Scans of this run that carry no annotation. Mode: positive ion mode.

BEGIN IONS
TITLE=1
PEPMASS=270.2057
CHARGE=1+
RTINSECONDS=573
270.205 4
224.165 1
167.143 3
139.148 45
104.070 7
97.101 11
83.086 100
81.070 15
END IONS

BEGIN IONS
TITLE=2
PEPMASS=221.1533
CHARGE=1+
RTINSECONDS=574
221.153 100
203.143 3
189.127 3
185.132 2
179.143 4
175.148 3
175.111 1
171.116 1
165.091 3
163.112 2
161.132 34
161.096 2
159.117 1
157.101 1
151.075 8
147.117 5
147.080 1
145.101 3
137.132 1
137.096 1
135.116 2
135.080 1
133.101 11
123.117 1
123.080 2
121.101 2
119.085 5
109.101 1
109.065 2
107.085 2
105.070 3
95.085 2
93.070 1
85.028 2
83.086 1
81.070 1
END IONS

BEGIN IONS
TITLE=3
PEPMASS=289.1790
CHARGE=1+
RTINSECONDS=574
289.179 100
271.169 50
243.174 31
231.138 17
229.158 30
225.163 13
215.107 14
211.147 15
205.121 13
187.148 13
187.112 19
185.132 19
183.116 14
173.096 21
171.116 20
169.101 15
161.096 15
159.117 18
159.080 14
157.101 16
151.075 14
147.117 14
145.101 24
135.080 17
133.101 17
131.086 14
121.101 16
119.085 20
109.101 13
109.065 16
107.085 15
105.070 14
95.085 16
93.070 16
83.049 14
81.070 14
END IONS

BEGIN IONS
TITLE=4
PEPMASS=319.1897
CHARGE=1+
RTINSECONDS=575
319.189 100
301.215 29
301.179 47
287.163 26
283.168 19
273.184 30
259.168 24
241.158 22
227.143 16
203.106 16
187.112 16
185.132 21
175.112 16
173.132 16
161.096 21
159.117 27
157.101 23
151.075 16
149.096 19
147.117 16
145.101 24
135.080 16
133.101 20
131.085 18
125.096 16
123.080 20
121.101 30
121.065 16
119.085 27
109.101 34
109.064 22
107.085 30
105.070 26
95.085 27
93.070 25
81.070 19
END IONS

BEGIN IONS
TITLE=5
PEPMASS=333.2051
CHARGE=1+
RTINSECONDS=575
333.206 100
315.194 56
297.184 26
287.199 36
273.184 15
269.189 17
213.127 13
199.112 11
189.127 12
187.148 12
185.131 12
177.091 10
175.112 11
173.133 14
173.096 12
171.117 14
161.096 11
159.116 14
157.101 17
149.096 16
147.117 12
145.101 17
135.117 15
135.080 19
133.101 14
131.085 13
121.101 18
119.085 20
109.101 21
109.065 13
107.085 23
105.070 16
95.085 19
93.070 17
91.054 14
81.070 17
END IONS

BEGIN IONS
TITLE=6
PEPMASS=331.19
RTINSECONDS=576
331.189 100
313.215 11
313.179 53
295.168 16
285.184 37
271.169 26
267.174 15
253.158 14
229.122 12
211.147 12
201.126 11
197.132 11
187.112 12
185.132 11
183.116 11
175.112 13
171.117 13
161.096 16
159.117 12
157.101 16
149.096 13
147.117 12
145.101 18
143.086 12
135.080 15
133.101 14
123.080 12
121.101 11
119.085 19
109.101 15
109.065 15
107.085 20
105.070 16
95.086 14
93.070 15
81.070 16
END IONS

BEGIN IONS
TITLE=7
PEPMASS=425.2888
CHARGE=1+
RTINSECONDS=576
239.127 3
215.179 3
205.122 5
195.137 5
193.158 13
183.116 3
177.163 5
177.127 5
167.143 4
159.117 10
155.070 30
151.112 8
147.117 3
145.101 5
139.075 3
137.060 7
135.117 8
135.080 3
133.101 5
127.075 3
123.117 9
121.101 9
119.085 4
113.060 4
111.080 3
109.101 100
109.065 10
107.085 8
105.070 6
97.065 3
95.085 8
95.049 34
93.070 12
85.065 5
83.049 9
81.070 12
END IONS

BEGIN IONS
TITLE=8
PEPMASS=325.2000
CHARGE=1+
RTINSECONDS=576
293.174 13
269.138 9
265.179 5
237.112 100
219.101 9
209.117 71
195.138 1
195.101 2
191.106 15
181.122 3
181.049 16
177.091 2
167.106 2
163.112 3
163.039 2
153.054 10
149.096 2
139.075 1
135.044 2
125.060 2
121.101 1
113.060 1
111.080 4
111.044 5
83.086 1
83.049 1
END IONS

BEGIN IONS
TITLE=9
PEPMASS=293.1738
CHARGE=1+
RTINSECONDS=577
293.174 9
275.200 3
275.164 4
265.179 7
261.148 6
248.201 7
237.112 100
233.154 3
219.102 12
209.117 69
195.101 6
192.138 3
191.107 22
181.122 5
181.049 27
177.091 3
163.112 5
163.039 4
159.117 3
153.055 16
149.096 5
145.101 3
139.075 2
135.080 3
135.044 2
133.101 3
125.060 4
121.101 4
119.085 3
111.044 8
107.085 4
105.070 3
95.085 3
93.070 2
85.065 3
83.049 2
END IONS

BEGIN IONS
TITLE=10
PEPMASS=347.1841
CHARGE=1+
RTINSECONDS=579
347.183 100
329.210 30
329.174 23
315.194 18
315.162 19
311.200 15
301.179 18
287.164 20
283.168 18
269.153 16
187.111 15
175.111 15
173.132 17
171.117 19
161.096 19
159.117 24
157.101 21
149.096 25
147.117 25
145.101 31
143.085 18
137.096 15
135.081 21
133.101 28
131.085 16
125.096 16
121.101 23
119.085 26
109.101 30
109.065 17
107.085 30
105.070 20
95.086 24
95.049 17
93.070 24
81.070 22
END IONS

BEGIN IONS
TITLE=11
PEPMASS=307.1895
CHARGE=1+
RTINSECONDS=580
307.190 100
289.179 80
275.163 35
271.169 49
261.185 30
247.169 25
243.174 29
229.159 31
205.122 35
189.127 27
187.112 31
173.132 35
171.117 24
163.112 28
161.096 27
159.117 38
157.101 25
151.075 27
149.096 35
147.117 29
145.101 36
137.096 24
133.101 37
131.085 31
123.080 29
121.101 42
119.085 40
109.101 60
109.065 37
107.085 45
105.070 31
95.085 40
93.070 37
85.065 23
83.049 25
81.070 34
END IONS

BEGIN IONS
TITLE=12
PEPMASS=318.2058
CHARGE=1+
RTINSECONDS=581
318.206 4
301.179 20
283.169 100
265.158 3
255.174 7
241.159 8
241.122 3
237.164 2
227.106 5
225.128 2
213.127 4
199.111 14
197.132 4
187.112 3
186.104 8
185.096 9
181.158 2
181.101 3
171.117 16
171.081 4
163.147 3
163.075 4
161.096 2
159.081 4
157.101 5
149.096 2
145.101 2
143.085 3
135.080 3
133.101 4
119.085 5
109.065 3
107.085 3
105.070 3
83.085 2
83.049 3
END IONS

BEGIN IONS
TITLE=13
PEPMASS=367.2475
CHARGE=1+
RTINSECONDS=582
331.226 5
263.162 6
199.096 5
193.158 11
189.127 5
189.091 8
181.086 21
173.133 6
161.096 12
159.117 8
157.101 6
151.111 10
149.096 5
147.116 8
147.080 8
145.101 8
135.117 6
135.080 7
133.101 15
123.117 10
123.080 6
121.101 12
119.085 12
111.080 6
109.101 100
109.065 9
107.085 14
105.070 9
97.028 8
95.085 12
95.049 11
93.070 12
85.101 10
85.065 6
83.049 16
81.070 13
END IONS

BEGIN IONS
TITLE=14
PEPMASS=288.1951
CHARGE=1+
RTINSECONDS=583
288.195 8
232.169 7
218.154 54
200.143 100
172.112 17
171.104 2
167.143 2
164.107 6
162.128 8
146.096 12
144.081 3
125.096 26
107.085 1
106.065 3
94.065 3
END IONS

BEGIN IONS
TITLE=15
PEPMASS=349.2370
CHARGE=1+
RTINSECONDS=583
349.237 74
331.226 33
331.189 28
317.174 28
257.190 88
239.179 59
233.117 95
229.195 53
215.179 100
201.127 24
197.132 30
187.148 24
187.112 26
183.116 28
175.112 25
173.132 45
171.116 34
161.132 33
159.117 47
157.101 31
147.117 38
145.101 54
135.116 31
135.080 30
133.101 57
131.085 40
121.101 41
121.065 24
119.085 60
109.101 47
107.085 51
105.070 52
95.085 55
93.070 43
91.054 27
81.070 41
END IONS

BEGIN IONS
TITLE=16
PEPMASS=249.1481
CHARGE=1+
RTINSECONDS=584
249.148 100
231.172 10
231.138 70
217.122 9
213.128 7
203.143 15
193.086 7
189.127 27
185.132 8
179.070 23
175.112 10
171.117 14
165.091 16
161.132 10
161.096 9
157.101 9
147.117 10
147.080 10
145.101 10
143.085 8
137.096 8
135.080 14
133.101 14
131.086 8
123.080 9
121.101 17
121.065 7
119.085 15
109.101 10
109.065 9
107.085 9
105.070 10
95.085 18
93.070 10
85.065 12
81.070 12
END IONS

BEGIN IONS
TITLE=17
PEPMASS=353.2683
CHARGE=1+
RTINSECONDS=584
335.259 10
317.247 25
299.236 18
287.236 17
261.185 6
249.184 6
225.164 4
205.158 5
197.132 6
191.143 4
187.148 11
185.132 14
183.117 6
179.143 5
175.148 5
173.132 17
171.117 5
163.148 4
161.132 17
159.117 12
157.101 5
147.117 5
145.101 11
133.101 7
131.085 9
121.101 9
119.085 11
113.096 7
109.101 7
107.085 8
105.070 12
95.085 13
93.070 7
85.101 100
83.086 7
81.070 7
END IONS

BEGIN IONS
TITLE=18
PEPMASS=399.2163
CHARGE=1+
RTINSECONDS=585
399.213 56
381.243 7
381.202 11
281.190 12
211.112 8
199.112 7
197.133 8
189.127 7
187.111 9
185.096 100
183.117 9
175.112 8
173.133 9
173.096 8
171.117 11
161.096 11
159.117 15
157.101 9
149.096 9
147.117 12
145.101 14
143.085 10
135.080 9
133.101 13
123.080 10
121.101 13
119.086 16
109.101 15
109.065 8
107.085 17
105.070 9
95.085 17
95.049 9
93.070 15
85.065 11
81.070 16
END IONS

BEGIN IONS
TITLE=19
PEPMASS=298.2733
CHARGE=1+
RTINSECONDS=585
280.263 78
280.232 3
280.177 3
266.247 2
263.201 7
263.164 7
262.252 4
250.253 10
249.149 6
231.137 3
228.110 10
227.107 2
221.155 3
203.143 3
197.117 6
179.107 20
161.096 2
147.116 4
141.055 8
137.096 100
133.101 4
127.075 3
121.101 7
119.086 6
113.096 2
109.101 11
107.085 11
105.070 7
95.085 13
93.070 7
91.054 3
86.060 3
83.086 4
83.049 2
81.070 9
79.054 4
END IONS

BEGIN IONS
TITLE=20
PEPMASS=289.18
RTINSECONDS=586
289.179 100
271.169 40
243.174 22
231.139 13
229.158 19
215.107 14
213.127 13
211.148 15
201.146 14
189.127 35
187.148 14
187.112 19
185.132 14
183.117 14
173.096 22
171.117 26
161.096 19
159.117 21
157.102 13
151.112 33
147.117 14
145.101 21
135.081 16
133.101 18
131.085 13
123.117 19
121.101 14
119.085 23
109.101 20
109.065 20
107.085 25
105.070 15
97.065 13
95.086 22
93.070 18
81.070 18
END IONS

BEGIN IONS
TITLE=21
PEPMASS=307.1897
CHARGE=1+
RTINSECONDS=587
307.189 65
289.179 34
275.163 25
275.106 25
261.185 47
249.148 21
247.168 17
247.112 29
229.159 17
205.123 19
203.143 15
187.112 15
185.132 13
163.111 13
161.133 13
161.096 15
159.117 19
155.107 100
149.096 13
147.117 13
145.101 20
137.096 14
135.080 17
133.101 21
123.080 15
121.101 22
119.085 25
113.096 53
109.101 18
109.065 23
107.086 23
105.070 17
97.065 30
95.085 39
93.070 17
81.070 18
END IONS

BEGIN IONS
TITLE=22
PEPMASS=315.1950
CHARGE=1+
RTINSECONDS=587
315.195 100
297.184 41
297.148 11
279.174 10
269.189 24
255.175 13
255.139 11
251.180 11
213.127 11
199.112 12
195.117 12
171.137 11
171.117 16
161.096 12
159.117 11
157.101 11
153.127 24
149.096 10
147.117 11
145.101 13
135.117 27
133.101 13
131.085 10
127.075 36
121.101 16
119.085 15
113.060 28
109.101 14
107.085 19
105.070 13
97.065 11
95.085 17
95.049 18
93.070 15
85.065 15
81.070 13
END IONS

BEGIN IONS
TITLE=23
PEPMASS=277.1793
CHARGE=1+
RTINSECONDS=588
277.179 100
259.205 11
259.169 12
259.131 9
245.153 15
235.169 77
217.158 9
217.123 10
199.147 9
189.128 7
185.132 8
179.107 12
175.112 8
173.132 8
171.116 9
161.132 8
161.096 10
159.117 10
157.101 9
149.096 7
147.117 9
147.080 7
145.101 8
143.086 10
135.080 8
133.101 14
131.086 7
121.101 12
119.085 13
109.101 16
109.065 7
107.085 11
105.070 9
95.085 11
93.070 10
81.070 11
END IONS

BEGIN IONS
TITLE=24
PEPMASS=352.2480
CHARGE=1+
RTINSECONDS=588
352.251 4
335.221 64
335.186 5
334.243 5
317.211 100
317.177 4
303.195 22
299.198 8
289.216 4
289.179 4
285.184 29
267.174 7
257.190 5
239.163 5
215.143 16
197.132 5
181.122 6
175.112 4
173.133 4
149.096 7
147.117 4
145.101 4
133.101 5
131.085 4
127.075 7
123.080 5
121.101 7
119.085 5
113.096 4
111.080 4
109.101 6
109.065 4
107.085 6
95.085 14
93.070 5
81.070 6
END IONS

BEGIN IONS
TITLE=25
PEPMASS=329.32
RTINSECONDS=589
329.316 10
311.200 4
311.163 5
283.168 3
269.190 2
269.154 2
268.263 100
227.143 2
223.148 3
209.133 2
195.116 3
187.112 2
185.133 3
173.096 2
171.117 4
159.117 3
159.081 2
157.101 3
149.096 3
145.101 4
143.086 4
135.080 2
133.101 2
131.086 3
121.101 4
119.085 3
111.080 2
109.101 4
109.065 2
107.085 5
105.070 3
95.085 4
95.049 2
93.070 3
91.054 2
81.070 4
END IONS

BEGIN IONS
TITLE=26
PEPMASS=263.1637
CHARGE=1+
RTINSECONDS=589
263.164 100
245.153 27
231.138 14
227.143 7
217.158 13
207.101 22
203.143 25
199.148 7
189.127 15
185.132 14
179.107 14
175.112 14
171.117 10
163.112 7
161.132 7
161.096 31
159.117 8
157.101 14
149.096 7
147.117 9
147.080 9
145.101 11
143.085 8
135.080 9
133.101 14
123.080 9
121.101 11
119.086 17
109.101 9
109.065 13
107.085 15
105.070 12
95.085 9
93.070 9
85.065 9
81.070 11
END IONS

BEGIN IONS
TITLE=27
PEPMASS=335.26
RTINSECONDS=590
317.210 100
303.158 37
299.199 66
289.214 37
271.203 36
243.138 38
197.133 44
193.158 42
187.148 35
183.116 36
175.147 37
175.112 45
173.133 46
171.116 37
163.112 36
159.117 61
157.101 52
151.112 52
149.096 48
147.117 48
145.101 49
135.080 39
133.101 74
131.086 38
123.117 52
121.101 80
119.085 89
109.101 86
109.065 47
107.085 82
105.070 58
95.086 99
95.049 38
93.070 66
83.049 52
81.070 70
END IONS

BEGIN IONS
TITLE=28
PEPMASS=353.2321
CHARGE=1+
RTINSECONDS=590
335.221 37
317.247 30
299.236 24
295.190 100
287.236 29
277.179 97
259.169 59
235.169 23
231.173 33
217.159 21
199.148 24
187.148 24
185.132 20
177.127 21
175.148 36
173.132 31
171.117 20
165.127 20
163.112 20
161.132 20
159.117 35
157.101 23
147.117 23
145.101 31
135.117 20
133.101 32
121.101 35
119.085 41
109.101 88
107.085 39
105.070 34
95.085 32
93.070 26
85.101 34
83.049 24
81.070 28
END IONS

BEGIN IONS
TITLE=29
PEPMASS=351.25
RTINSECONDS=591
351.252 65
333.242 87
310.176 38
259.205 95
247.169 50
245.153 43
241.195 52
189.127 39
185.132 43
175.148 52
173.132 52
171.117 53
163.111 57
161.132 100
159.117 62
157.101 55
149.096 37
147.117 77
145.101 72
135.117 41
135.080 42
133.101 68
127.112 48
123.116 41
123.080 39
121.101 74
119.085 77
109.101 80
109.065 40
107.085 87
105.070 85
95.086 75
93.070 59
91.054 44
85.065 35
81.070 63
END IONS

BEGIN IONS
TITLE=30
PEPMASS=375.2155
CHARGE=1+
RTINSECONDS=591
375.213 100
357.205 19
343.188 12
331.227 11
313.213 11
213.127 9
187.112 12
185.132 9
175.112 9
173.132 12
173.095 12
171.117 10
161.096 11
159.117 16
157.101 16
149.096 13
147.117 11
145.101 20
143.085 10
137.096 9
135.080 13
133.101 14
131.085 10
123.117 9
123.080 14
121.101 16
119.085 20
111.080 11
109.101 18
109.065 10
107.085 19
105.070 15
95.085 17
95.049 11
93.070 14
81.070 17
END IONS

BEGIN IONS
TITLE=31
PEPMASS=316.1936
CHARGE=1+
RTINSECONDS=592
316.194 2
270.188 12
232.136 51
215.110 96
197.099 2
187.115 3
186.131 28
181.122 3
171.120 1
169.104 100
157.104 8
141.073 1
139.075 1
135.117 10
127.057 11
123.117 1
115.057 2
113.042 5
109.101 1
107.085 3
102.091 6
99.026 1
95.085 2
93.070 4
86.096 1
85.065 2
81.070 2
END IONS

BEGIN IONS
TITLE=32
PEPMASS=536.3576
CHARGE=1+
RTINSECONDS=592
536.358 73
178.107 6
159.117 1
149.096 1
145.101 1
132.102 21
107.085 2
104.107 100
95.085 1
95.049 1
93.070 1
86.096 4
79.054 1
END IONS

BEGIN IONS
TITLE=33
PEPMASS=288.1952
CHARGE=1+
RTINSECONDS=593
288.196 1
260.200 24
242.190 25
218.154 5
214.159 5
204.102 2
200.143 11
188.143 1
185.153 9
184.112 1
172.112 3
167.143 100
149.132 4
146.096 2
139.111 2
125.096 9
123.117 2
122.060 4
121.101 2
111.080 2
109.101 4
107.085 3
104.049 5
97.065 2
95.085 2
94.065 1
93.070 2
83.086 1
81.070 2
END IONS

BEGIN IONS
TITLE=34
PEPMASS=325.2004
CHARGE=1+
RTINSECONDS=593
293.174 14
269.137 6
265.179 4
237.112 100
219.101 8
209.117 61
195.138 1
195.101 2
191.106 13
181.122 3
181.049 14
177.091 1
173.096 1
167.107 1
163.112 3
163.039 2
153.054 9
149.096 2
147.117 1
145.101 1
139.075 2
135.044 2
133.101 1
131.085 1
125.060 2
121.101 2
111.080 3
111.044 5
109.101 2
109.065 1
107.085 1
95.085 2
93.070 2
83.086 2
83.049 1
81.070 2
END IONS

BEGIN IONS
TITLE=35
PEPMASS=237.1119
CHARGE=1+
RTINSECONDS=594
219.174 33
219.139 41
219.102 19
209.117 42
205.122 23
191.143 21
191.106 37
181.049 19
177.128 43
177.091 21
173.133 18
163.112 37
161.133 21
159.117 39
153.091 24
153.054 19
149.096 33
145.101 35
135.116 31
135.080 29
133.101 24
131.086 22
123.080 24
121.101 35
121.065 17
119.085 25
113.023 31
111.117 100
109.101 28
109.065 19
107.085 48
105.070 21
95.085 41
93.070 33
89.060 36
81.070 24
END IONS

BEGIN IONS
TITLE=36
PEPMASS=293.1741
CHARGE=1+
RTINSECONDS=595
293.174 82
275.200 48
275.164 22
261.148 63
237.112 100
233.154 58
219.136 24
219.101 19
215.143 22
209.117 68
205.159 27
201.128 22
191.107 30
181.049 27
177.091 22
173.133 25
163.111 26
159.117 31
149.096 24
147.116 24
145.101 26
135.080 25
133.101 30
131.086 21
123.080 22
121.101 36
119.085 34
115.039 30
109.101 37
109.065 20
107.085 30
105.070 24
97.065 34
95.085 36
93.070 25
81.070 24
END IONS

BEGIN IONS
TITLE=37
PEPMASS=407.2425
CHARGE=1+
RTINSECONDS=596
407.240 74
357.206 100
329.211 27
301.180 38
287.128 28
213.127 26
175.111 25
173.132 24
173.096 27
163.111 39
161.096 28
159.117 41
157.101 45
151.075 23
145.101 41
137.096 27
135.117 29
135.080 28
133.101 57
131.085 28
125.096 26
123.117 25
123.080 28
121.101 44
121.065 39
119.086 45
109.101 69
109.065 36
107.086 62
105.070 38
97.065 32
95.085 68
93.070 49
85.065 24
83.049 32
81.070 54
END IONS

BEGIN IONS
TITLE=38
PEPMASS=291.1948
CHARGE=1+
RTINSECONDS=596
291.196 45
273.185 13
247.169 5
233.153 9
231.173 4
231.138 10
215.143 5
207.138 6
191.143 100
187.148 4
175.112 4
173.133 6
171.117 5
170.162 4
161.096 4
159.117 5
157.101 5
155.106 7
151.075 7
149.096 5
147.117 4
145.101 6
137.060 6
135.080 14
133.101 9
123.080 10
121.101 8
119.085 6
109.101 6
109.065 8
107.085 7
105.070 5
99.044 7
95.085 7
93.070 5
81.070 5
END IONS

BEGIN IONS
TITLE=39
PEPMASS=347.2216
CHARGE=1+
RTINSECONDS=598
347.221 100
329.211 50
315.195 25
315.158 17
303.194 21
269.189 18
227.144 20
187.111 31
175.111 21
173.132 24
173.096 34
171.116 22
163.112 33
161.096 24
159.117 38
157.101 20
149.096 21
147.117 24
145.101 37
143.085 17
137.096 17
135.117 18
135.080 21
133.101 26
131.086 24
123.080 21
121.101 43
119.086 30
109.101 37
109.065 20
107.085 45
105.070 31
95.086 38
95.049 19
93.070 28
81.070 27
END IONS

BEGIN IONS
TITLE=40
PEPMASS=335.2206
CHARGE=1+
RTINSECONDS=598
335.219 100
317.210 26
299.199 12
289.215 10
271.169 10
243.138 10
191.143 10
187.148 11
173.132 15
171.116 12
165.091 11
161.096 13
159.117 17
151.112 11
149.096 10
147.117 17
145.101 13
137.096 12
135.081 13
133.101 16
131.085 10
125.096 12
123.080 12
121.101 18
121.065 10
119.085 18
109.101 18
109.065 13
107.085 25
105.070 16
97.065 10
95.085 25
95.049 12
93.070 20
85.065 12
81.070 17
END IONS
